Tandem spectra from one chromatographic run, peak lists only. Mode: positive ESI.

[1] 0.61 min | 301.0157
<mz>107.0616 108.0433 108.0688 109.0714 110.0734 130.0864 156.0658 157.0968 158.0691 159.0788 159.1125 160.0846 169.0630 183.1090 184.0737 185.0821 186.0897 187.0935 187.1422 204.0319 214.0916 215.1391 219.0411 220.0472 221.0589 222.0631 223.0552 224.0582</mz>
<rel_int>0.11 0.02 0.31 0.05 0.03 0.03 0.02 0.02 0.02 0.06 0.03 0.04 0.13 0.02 0.03 0.50 1.00 0.10 0.02 0.15 0.02 0.04 0.09 0.02 0.63 0.11 0.17 0.03</rel_int>

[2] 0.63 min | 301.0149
<mz>107.0613 108.0696 110.0706 130.0650 142.0535 143.0593 146.0688 157.1003 157.1350 159.0769 159.1148 164.0721 169.0636 170.0697 184.0698 185.0819 186.0893 187.0917 195.0123 204.0310 205.0327 206.0297 219.0435 220.0468 221.0580 222.0609 223.0547 224.0581</mz>
<rel_int>0.09 0.24 0.02 0.02 0.02 0.02 0.02 0.02 0.02 0.04 0.02 0.02 0.12 0.02 0.04 0.46 1.00 0.09 0.02 0.18 0.04 0.05 0.03 0.03 0.51 0.09 0.16 0.02</rel_int>

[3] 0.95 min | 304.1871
<mz>91.9941 100.0762 105.0703 108.0671 114.0910 120.0829 132.1050 138.0582 143.1277 145.0646 145.0983 153.9894 159.0880 159.1134 160.1159 178.0842 185.0806 186.0892 187.0947 203.0906 206.0284 207.0359 209.9604 221.0592 223.0539 224.0544 227.8824 233.1436</mz>
<rel_int>0.11 0.13 0.14 0.42 0.36 0.12 0.15 0.13 0.16 0.11 0.15 0.11 0.22 1.00 0.16 0.17 0.40 0.88 0.45 0.17 0.37 0.14 0.11 0.12 0.60 0.15 0.12 0.12</rel_int>

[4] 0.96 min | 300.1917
<mz>107.0610 108.0690 116.0724 130.0519 135.0410 156.1379 158.0780 159.0789 168.0537 169.0640 170.0700 170.1060 182.0949 185.0822 185.1664 186.0904 187.0956 203.1395 204.0323 206.0284 212.2072 219.0407 221.0593 222.0582 223.0538 229.1573 230.0359 243.1285</mz>
<rel_int>0.20 0.23 0.06 0.04 0.05 0.04 0.05 0.08 0.06 0.12 0.06 0.05 0.06 0.41 0.06 1.00 0.23 0.07 0.24 0.05 0.05 0.13 0.74 0.09 0.20 0.06 0.05 0.05</rel_int>

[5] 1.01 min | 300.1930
<mz>95.0930 107.0608 108.0682 116.0757 135.1135 136.0699 142.0522 153.0493 157.1279 158.0726 159.0811 169.0657 185.0812 185.1640 186.0899 187.1006 187.1082 204.0421 212.1076 216.1546 216.8741 219.0450 221.0577 223.0562 229.1537 257.2443 260.0869 264.0836</mz>
<rel_int>0.05 0.07 0.22 0.05 0.08 0.06 0.05 0.05 0.06 0.05 0.11 0.06 0.49 0.10 1.00 0.09 0.15 0.05 0.05 0.05 0.05 0.05 0.54 0.07 0.15 0.06 0.05 0.06</rel_int>

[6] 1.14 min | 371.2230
<mz>46.8988 110.0735 129.0674 154.0906 155.1262 157.0608 157.1341 185.1277 185.1673 187.1090 188.1109 190.0726 209.1095 210.9639 216.1285 227.9843 228.1196 233.9354 237.0590 278.1133 281.1213 293.1385 293.1998 330.9593 340.8316 341.2328 343.2580 369.2156</mz>
<rel_int>0.15 0.12 0.13 0.15 0.12 0.12 0.20 0.18 0.14 1.00 0.45 0.12 0.14 0.12 0.12 0.13 0.12 0.12 0.13 0.13 0.13 0.11 0.11 0.12 0.13 0.16 0.11 0.12</rel_int>

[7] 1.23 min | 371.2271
<mz>110.0755 114.1033 120.0851 123.1158 127.9911 130.0450 132.0777 144.0918 157.1355 176.9812 187.1066 188.1092 193.0180 211.1429 213.0332 230.0811 236.1325 238.0393 240.1385 244.0012 249.0979 261.1267 272.0603 284.1991 293.1214 309.1423 329.1355 331.2124</mz>
<rel_int>0.13 0.11 0.13 0.11 0.12 0.12 0.11 0.13 0.40 0.14 1.00 0.15 0.11 0.12 0.11 0.11 0.11 0.13 0.11 0.12 0.11 0.11 0.11 0.13 0.11 0.12 0.11 0.11</rel_int>

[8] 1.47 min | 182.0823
<mz>96.0438 97.9690 98.0502 98.9616 100.9356 104.0559 105.0029 108.0473 113.9626 116.9746 118.9175 118.9416 123.8932 129.0703 131.9725 131.9907 132.0410 136.0985 136.9555 137.9646 139.9633 140.0551 141.9606 143.9777 149.0275 158.9093 161.0413 165.0693</mz>
<rel_int>0.11 1.00 0.09 0.15 0.35 0.11 0.12 0.11 0.14 0.09 0.09 0.11 0.09 0.10 0.12 0.12 0.09 0.12 0.08 0.09 0.08 0.09 0.48 0.09 0.09 0.08 0.08 0.11</rel_int>

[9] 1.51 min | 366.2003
<mz>91.0598 110.0757 120.0819 128.1103 136.0761 137.0813 143.0539 143.0849 152.0690 165.0746 171.0658 172.1147 187.1099 192.9158 200.1017 203.1375 223.1244 249.0979 250.1731 257.1394 268.1304 276.9773 278.9624 281.1217 318.8707 321.2061 341.2390 364.2426</mz>
<rel_int>0.21 0.11 0.42 0.11 1.00 0.21 0.11 0.16 0.13 0.10 0.12 0.14 0.11 0.11 0.11 0.14 0.13 0.11 0.13 0.15 0.11 0.11 0.11 0.10 0.12 0.11 0.11 0.11</rel_int>

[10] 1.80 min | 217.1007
<mz>50.0086 75.0941 95.0891 100.9649 103.0570 110.9615 113.9621 113.9823 117.0712 118.0646 129.8439 130.0696 137.0581 143.0711 144.0810 145.0833 146.0588 148.0659 151.1072 154.0666 168.9147 176.9343 178.9285 185.9290 186.0158 188.1418 188.9197 195.9458</mz>
<rel_int>0.10 0.10 0.08 0.09 0.09 0.09 0.12 0.09 0.18 0.10 0.09 0.14 0.10 0.21 1.00 0.26 0.12 0.10 0.08 0.09 0.09 0.10 0.09 0.09 0.08 0.09 0.08 0.09</rel_int>

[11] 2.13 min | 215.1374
<mz>104.0621 104.9643 107.0147 107.0415 113.0271 117.0693 118.9631 122.0585 123.0650 128.0565 130.0680 131.9736 133.0617 134.0978 134.9531 136.0197 136.0733 136.9347 138.0301 138.1071 143.0742 143.1019 144.0816 145.0850 149.9828 163.0276 165.9644 169.0800</mz>
<rel_int>0.07 0.08 0.08 0.09 0.08 0.08 0.08 0.14 0.10 0.07 0.19 0.07 0.07 0.08 0.09 0.07 0.07 0.09 0.09 0.08 0.17 0.09 1.00 0.11 0.07 0.08 0.09 0.10</rel_int>

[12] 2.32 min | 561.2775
<mz>120.0807 129.0652 136.0824 157.1327 158.0897 167.0778 175.1197 187.1089 190.1059 191.0375 191.0979 205.8875 240.0994 255.0880 280.1650 281.1712 286.1864 317.9130 322.1053 335.0835 347.0615 369.7465 374.0857 384.4018 419.9713 478.6933 511.4438 561.2725</mz>
<rel_int>0.42 0.16 0.20 0.23 0.37 0.17 0.29 0.45 0.19 0.18 0.18 0.16 0.23 0.17 0.19 0.18 0.18 0.21 0.16 0.16 0.18 0.16 0.17 0.17 0.17 0.22 0.18 1.00</rel_int>

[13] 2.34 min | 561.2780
<mz>110.0777 114.1076 120.0817 129.0654 142.0004 157.1366 158.0954 175.1186 187.1073 195.0871 197.1297 199.1638 203.0992 217.1250 223.0684 231.1136 240.0981 241.1192 272.1064 305.0912 305.1633 306.1522 335.1747 342.1509 352.0566 382.8176 431.1866 561.2751</mz>
<rel_int>0.12 0.12 0.38 0.13 0.12 0.19 0.38 0.29 0.20 0.12 0.21 0.11 0.19 0.16 0.12 0.20 0.20 0.15 0.11 0.13 0.15 0.23 0.13 0.15 0.12 0.12 0.12 1.00</rel_int>

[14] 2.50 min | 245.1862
<mz>67.9405 120.0582 120.0811 129.1019 132.0994 144.0397 145.0721 152.0443 155.0888 159.9358 170.0596 171.0613 171.8907 174.9428 182.0570 183.1018 185.1328 188.1007 196.0603 197.0712 198.0731 201.0812 201.1009 209.0911 215.0824 216.0851 227.1145 243.1189</mz>
<rel_int>0.12 0.16 0.18 0.12 0.12 0.19 0.13 0.12 0.17 0.14 0.69 0.18 0.15 0.12 0.13 0.14 0.13 0.15 0.12 1.00 0.18 0.18 0.12 0.16 0.63 0.15 0.16 0.13</rel_int>

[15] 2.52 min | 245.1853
<mz>103.0547 107.0702 111.0347 112.0823 115.0604 120.0625 120.0819 129.1042 132.0844 132.1016 140.0339 145.0670 146.0618 168.0665 170.0593 171.0644 172.1108 180.0660 192.1433 197.0712 198.0726 199.0724 202.1227 210.0343 215.0825 216.0818 228.0022 229.1712</mz>
<rel_int>0.17 0.09 0.13 0.15 0.09 0.10 0.20 0.12 0.14 0.09 0.10 0.09 0.17 0.10 0.27 0.14 0.11 0.19 0.09 1.00 0.45 0.15 0.09 0.09 0.51 0.19 0.10 0.09</rel_int>

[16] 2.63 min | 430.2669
<mz>127.0868 129.0999 131.0840 143.1169 171.1120 171.1487 185.1648 187.1087 199.1437 200.1019 201.1249 203.0651 213.1615 215.1417 217.1183 223.1097 228.1364 237.0988 243.1288 256.1178 259.0432 271.2173 276.1346 287.0379 293.1896 302.0124 419.1573 428.1587</mz>
<rel_int>0.13 0.11 0.11 1.00 0.82 0.15 0.17 0.11 0.14 0.16 0.12 0.12 0.17 0.38 0.13 0.16 0.13 0.12 0.17 0.11 0.11 0.11 0.15 0.11 0.11 0.11 0.11 0.16</rel_int>

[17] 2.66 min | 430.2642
<mz>111.0454 127.0484 129.1016 136.0771 143.1179 144.1262 161.1021 169.1397 171.1119 171.1484 172.1194 178.0910 185.1660 187.1056 187.1446 194.0800 200.1038 201.1218 204.1174 215.1373 219.1261 228.1329 228.1797 248.0639 282.0621 305.1571 331.1366 335.1389</mz>
<rel_int>0.11 0.11 0.14 0.14 1.00 0.14 0.14 0.11 0.55 0.24 0.19 0.16 0.18 0.11 0.18 0.15 0.13 0.11 0.10 0.27 0.15 0.37 0.11 0.10 0.10 0.14 0.11 0.13</rel_int>

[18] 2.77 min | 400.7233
<mz>113.0766 120.0811 121.0821 129.0992 140.0689 145.1037 151.1269 159.0759 159.1098 173.0970 181.0950 185.1305 185.1646 187.1076 201.1042 203.1464 208.1046 209.0945 213.1657 215.1172 215.1430 219.1497 221.1082 272.1757 291.0629 309.2439 312.1688 329.1917</mz>
<rel_int>0.17 1.00 0.20 0.14 0.18 0.16 0.17 0.14 0.39 0.25 0.31 0.16 0.14 0.16 0.13 0.16 0.14 0.26 0.16 0.24 0.17 0.17 0.13 0.18 0.13 0.14 0.25 0.29</rel_int>

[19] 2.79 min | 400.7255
<mz>120.0807 121.0865 126.0563 136.0762 147.0434 152.0691 157.1353 159.1140 167.1216 169.0943 171.0737 171.1497 173.0908 175.1180 185.1007 185.1653 187.1060 207.1073 208.1093 209.0904 215.1141 219.1491 228.1369 229.1530 232.1435 312.1681 329.1952 351.2159</mz>
<rel_int>1.00 0.22 0.17 0.18 0.17 0.18 0.17 0.29 0.23 0.19 0.18 0.19 0.24 0.18 0.16 0.19 0.18 0.16 0.23 0.30 0.38 0.36 0.18 0.17 0.31 0.23 0.35 0.17</rel_int>

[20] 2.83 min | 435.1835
<mz>110.0671 120.0832 121.0660 121.0886 127.0954 129.1011 136.0776 147.0781 151.0413 152.1113 159.1144 186.0797 187.1436 195.0892 197.1332 200.9998 204.1296 205.1381 219.1577 238.0762 252.1125 257.1412 304.1822 361.1492 403.0808 433.2138 433.2756 435.1836</mz>
<rel_int>0.13 0.14 0.10 0.11 0.11 0.18 0.25 0.11 0.11 0.11 0.14 0.14 0.15 0.11 0.13 0.14 0.11 0.12 0.11 0.16 0.11 0.11 0.11 0.28 0.11 0.12 0.13 1.00</rel_int>

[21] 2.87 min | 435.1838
<mz>110.0698 120.0775 121.0666 121.0841 122.0694 132.0870 153.0657 155.0864 157.0996 173.0864 173.1290 176.1283 187.1107 187.1449 191.1201 197.1303 200.1382 217.1180 218.1170 229.1442 230.7387 252.1109 279.1332 337.2117 361.1459 362.1479 403.8430 435.1846</mz>
<rel_int>0.23 0.12 0.19 0.10 0.14 0.10 0.11 0.16 0.11 0.11 0.10 0.10 0.32 0.12 0.12 0.14 0.13 0.27 0.10 0.10 0.11 0.11 0.10 0.11 0.31 0.10 0.10 1.00</rel_int>

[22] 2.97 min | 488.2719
<mz>132.1018 143.1184 148.0611 156.0810 159.0777 168.0614 169.0630 171.1124 172.1132 187.0729 187.1028 189.1231 201.1267 212.1020 215.1343 229.1106 230.1155 240.1019 240.1390 241.0802 244.1273 254.1533 263.1076 300.1560 315.1585 358.1850 408.1759 452.2535</mz>
<rel_int>0.23 1.00 0.10 0.11 0.22 0.10 0.18 0.50 0.11 0.28 0.11 0.27 0.11 0.13 0.12 0.12 0.22 0.11 0.16 0.17 0.16 0.20 0.10 0.20 0.10 0.13 0.11 0.12</rel_int>

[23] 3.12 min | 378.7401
<mz>119.0473 120.0810 129.0711 130.0960 135.0666 136.0745 141.1032 143.1256 152.1044 158.0942 160.0739 175.0841 175.1179 178.0843 181.0933 182.1246 183.1114 196.1429 197.1311 200.1355 213.0945 214.1607 215.1414 221.0930 223.1082 233.1631 257.1572 376.2176</mz>
<rel_int>0.17 0.69 0.21 0.19 0.29 1.00 0.19 0.21 0.25 0.30 0.21 0.17 0.33 0.19 0.21 0.31 0.34 0.42 0.21 0.19 0.19 0.31 0.19 0.18 0.45 0.28 0.19 0.19</rel_int>

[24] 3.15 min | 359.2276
<mz>102.0573 110.0725 112.0547 118.0863 120.0819 123.0522 129.1048 132.0983 136.0795 143.1181 144.1199 159.0023 169.1311 170.0602 171.1137 172.1152 185.0941 189.1241 195.1837 197.1307 197.1659 213.1263 223.0245 235.1086 243.1451 264.1743 305.0912 311.1483</mz>
<rel_int>0.11 0.29 0.11 0.20 0.30 0.12 0.23 0.13 0.15 1.00 0.17 0.12 0.15 0.15 0.36 0.15 0.14 0.32 0.12 0.20 0.18 0.17 0.15 0.16 0.12 0.15 0.14 0.15</rel_int>

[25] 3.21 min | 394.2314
<mz>106.0486 110.0747 119.0484 120.0810 129.1037 132.1006 136.0759 165.0563 179.0887 182.0814 185.1639 209.0312 211.1006 221.0944 228.0747 229.1521 237.1278 245.1359 250.1470 253.1371 261.0990 277.1340 279.1328 303.1880 311.1697 326.1518 328.1603 392.2058</mz>
<rel_int>0.24 0.27 0.31 0.81 0.27 0.22 1.00 0.47 0.25 0.53 0.71 0.25 0.23 0.23 0.38 0.29 0.26 0.27 0.32 0.26 0.33 0.44 0.47 0.23 0.28 0.27 0.35 0.29</rel_int>

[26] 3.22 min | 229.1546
<mz>103.0570 112.0742 115.0545 117.0581 127.0565 143.0795 145.0660 152.0471 153.0571 154.0651 155.0685 156.0630 158.0967 160.0820 170.0225 179.0608 180.0670 181.0761 182.0794 184.0747 199.0872 199.8012 200.0906 201.0973 209.0112 209.0686 210.0690 227.0825</mz>
<rel_int>0.03 0.02 0.03 0.02 0.05 0.04 0.04 0.03 0.06 0.54 0.11 0.03 0.03 0.03 0.02 0.02 0.08 1.00 0.31 0.02 0.56 0.03 0.19 0.04 0.03 0.03 0.03 0.03</rel_int>

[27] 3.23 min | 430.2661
<mz>120.0829 130.0525 132.0824 143.1190 157.1322 159.0938 166.0846 171.1119 173.1290 176.1005 183.1127 183.1480 187.0713 194.0816 197.1292 200.1403 201.1212 201.1417 203.1373 211.1066 215.1390 216.1385 217.1393 221.1292 228.1330 229.1209 229.1545 230.1616</mz>
<rel_int>0.21 0.14 0.15 0.20 0.30 0.21 0.13 0.16 0.50 0.14 0.61 0.18 0.15 0.18 0.17 0.31 0.37 0.20 0.18 0.27 0.35 0.22 0.14 0.27 0.90 0.23 1.00 0.17</rel_int>

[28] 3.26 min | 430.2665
<mz>120.0804 129.1010 143.1190 155.1174 157.1335 164.0671 165.0555 166.0833 171.1157 173.1292 183.1127 185.1235 185.1618 187.1467 194.0806 198.1159 200.1397 201.1239 203.1420 211.1103 213.1216 215.1370 221.1296 228.1346 229.1177 229.1544 230.1533 296.1944</mz>
<rel_int>0.33 0.10 0.13 0.22 0.27 0.12 0.11 0.11 0.14 0.37 0.54 0.10 0.27 0.16 0.12 0.11 0.65 0.19 0.11 0.22 0.14 0.20 0.25 0.44 0.14 1.00 0.15 0.19</rel_int>

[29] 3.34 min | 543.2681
<mz>110.0726 136.0763 138.0670 171.1482 182.0798 185.1272 195.0872 212.1025 229.1547 237.1303 265.1301 279.1336 280.1364 281.1414 294.1553 318.1958 322.1475 336.2029 363.1207 385.2175 393.2242 439.1563 440.1560 476.2129 482.1988 510.1936 522.2670 541.2209</mz>
<rel_int>0.23 0.07 0.06 0.08 0.07 0.06 0.20 0.06 0.08 0.07 0.07 1.00 0.16 0.06 0.08 0.07 0.08 0.17 0.06 0.06 0.06 0.17 0.06 0.08 0.08 0.12 0.07 0.06</rel_int>

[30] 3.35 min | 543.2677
<mz>110.0731 136.0770 138.0654 166.0595 171.1499 195.0884 215.1391 237.1362 265.1283 279.1343 280.1367 294.1553 302.0984 313.1864 318.1945 324.1301 336.2022 337.2078 345.1409 393.2267 439.1588 440.1581 476.2117 477.2086 482.2015 510.1951 511.1936 522.2670</mz>
<rel_int>0.34 0.06 0.04 0.05 0.04 0.18 0.04 0.07 0.05 1.00 0.14 0.05 0.04 0.05 0.06 0.05 0.19 0.04 0.04 0.11 0.19 0.05 0.04 0.05 0.06 0.12 0.04 0.04</rel_int>

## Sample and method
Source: Homo sapiens
Acquired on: maXis
Study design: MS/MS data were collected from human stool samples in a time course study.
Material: stool
Method: maXis instrument, MS/MS
Data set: Human Stool Study from Human Stool
Tags: Human, Time Course, Stool
MassIVE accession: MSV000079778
